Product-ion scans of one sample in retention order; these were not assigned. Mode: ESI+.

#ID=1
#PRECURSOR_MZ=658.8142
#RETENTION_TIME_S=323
M/Z;RelativeIntensity
317.1639;0.113
335.1749;0.074
344.1798;0.067
345.1587;0.206
346.1620;0.071
365.1852;0.463
365.6868;0.095
374.1903;0.053
389.1487;0.392
390.1517;0.130
395.1957;1.000
395.6973;0.245
526.2694;0.057
528.2438;0.076
554.2643;0.068
586.2899;0.079
598.2535;0.480
599.2563;0.290
END

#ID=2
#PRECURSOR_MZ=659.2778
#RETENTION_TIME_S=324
M/Z;RelativeIntensity
261.1345;0.060
318.1669;0.043
345.1581;0.051
346.1619;0.078
365.1851;0.188
365.6868;0.126
389.1486;0.099
390.1518;0.186
395.1956;0.420
395.6972;0.283
396.1984;0.033
527.2717;0.038
528.2437;0.034
555.2682;0.051
587.2927;0.067
599.2566;0.393
615.2872;0.033
659.2772;1.000
END

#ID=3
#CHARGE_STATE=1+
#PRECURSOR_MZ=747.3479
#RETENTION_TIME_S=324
M/Z;RelativeIntensity
120.0808;1.000
130.0650;0.041
139.0387;0.046
165.0543;0.040
403.2375;0.024
441.1802;0.109
483.2255;0.040
511.2217;0.022
515.2532;0.094
567.2847;0.021
585.2959;0.024
673.2744;0.211
747.3474;0.262
END

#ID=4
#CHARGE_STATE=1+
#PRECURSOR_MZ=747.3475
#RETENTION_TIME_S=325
M/Z;RelativeIntensity
120.0808;1.000
130.0652;0.042
139.0385;0.044
165.0542;0.048
403.2372;0.031
441.1798;0.131
483.2282;0.035
515.2537;0.079
567.2867;0.034
585.2983;0.031
673.2739;0.202
747.3459;0.247
END

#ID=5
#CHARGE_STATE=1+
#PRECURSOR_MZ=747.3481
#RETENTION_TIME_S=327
M/Z;RelativeIntensity
86.0384;0.025
112.8570;0.025
120.0808;1.000
130.0650;0.048
139.0385;0.041
165.0541;0.061
212.7742;0.028
233.0870;0.023
244.0488;0.025
277.7463;0.026
322.2963;0.034
441.1805;0.123
499.5486;0.028
515.2553;0.090
673.2739;0.189
747.3460;0.292
END

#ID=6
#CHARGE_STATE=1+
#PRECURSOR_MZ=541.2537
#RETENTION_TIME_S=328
M/Z;RelativeIntensity
75.9512;0.020
122.0960;0.026
167.0685;0.025
183.9501;0.021
194.0797;0.024
222.1111;0.052
243.9444;0.024
246.1113;0.037
272.1274;1.000
421.2061;0.044
449.2035;0.030
463.2220;0.021
481.2327;0.670
495.3605;0.023
523.2385;0.029
541.2492;0.709
END

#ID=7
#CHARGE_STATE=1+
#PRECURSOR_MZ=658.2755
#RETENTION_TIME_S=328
M/Z;RelativeIntensity
122.0961;0.034
188.1062;0.036
194.0808;0.045
200.1064;0.061
207.0882;0.040
222.1118;0.108
228.1023;0.050
317.1643;0.373
345.1589;0.569
389.1487;1.000
526.2687;0.082
538.2328;0.040
554.2637;0.113
586.2885;0.110
598.2535;0.637
614.2820;0.067
640.2645;0.045
658.2744;0.985
END

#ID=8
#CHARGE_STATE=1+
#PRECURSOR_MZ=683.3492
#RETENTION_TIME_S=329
M/Z;RelativeIntensity
79.9594;0.113
108.0594;0.135
353.1474;0.198
419.1934;0.300
435.1959;0.156
439.2559;0.146
451.2227;0.174
521.2570;0.181
639.3568;1.000
670.4695;0.168
END

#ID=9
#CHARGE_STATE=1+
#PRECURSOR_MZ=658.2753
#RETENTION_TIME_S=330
M/Z;RelativeIntensity
179.0582;0.050
200.1068;0.052
222.1115;0.069
223.1156;0.059
317.1640;0.260
318.1688;0.295
345.1591;0.388
346.1622;0.580
389.1485;0.621
390.1519;0.907
527.2740;0.144
539.2326;0.051
555.2667;0.202
587.2957;0.177
598.2516;0.050
599.2565;1.000
615.2900;0.074
641.2663;0.055
END

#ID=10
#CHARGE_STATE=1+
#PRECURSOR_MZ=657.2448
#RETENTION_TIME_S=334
M/Z;RelativeIntensity
120.9417;0.054
223.8991;0.058
237.2845;0.077
349.1322;0.367
425.1487;1.000
495.2000;0.064
580.2305;0.063
657.2430;0.954
END

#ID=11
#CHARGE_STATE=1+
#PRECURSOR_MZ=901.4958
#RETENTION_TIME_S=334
M/Z;RelativeIntensity
249.1014;0.136
281.1257;0.062
305.1637;0.057
311.1745;0.097
321.1580;0.132
323.1749;0.191
339.1699;0.251
367.2375;0.118
377.2242;0.062
386.2538;0.074
395.2313;0.115
427.2578;0.107
428.2986;0.060
445.2693;0.166
457.2333;0.060
746.1160;0.059
808.4254;0.065
901.4921;1.000
END

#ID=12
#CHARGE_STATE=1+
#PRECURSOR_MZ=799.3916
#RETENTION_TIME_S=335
M/Z;RelativeIntensity
97.0239;0.040
122.1091;0.039
144.0808;0.264
281.1650;0.174
313.1935;0.065
341.1852;1.000
358.2467;0.040
408.9503;0.043
627.2991;0.050
670.4511;0.085
726.7736;0.047
732.4003;0.048
799.3915;0.865
END

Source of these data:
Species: Catharanthus roseus
Mass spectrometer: Orbitrap Fusion
Setting: botanical garden, adult live plants
Material: leaf
Title: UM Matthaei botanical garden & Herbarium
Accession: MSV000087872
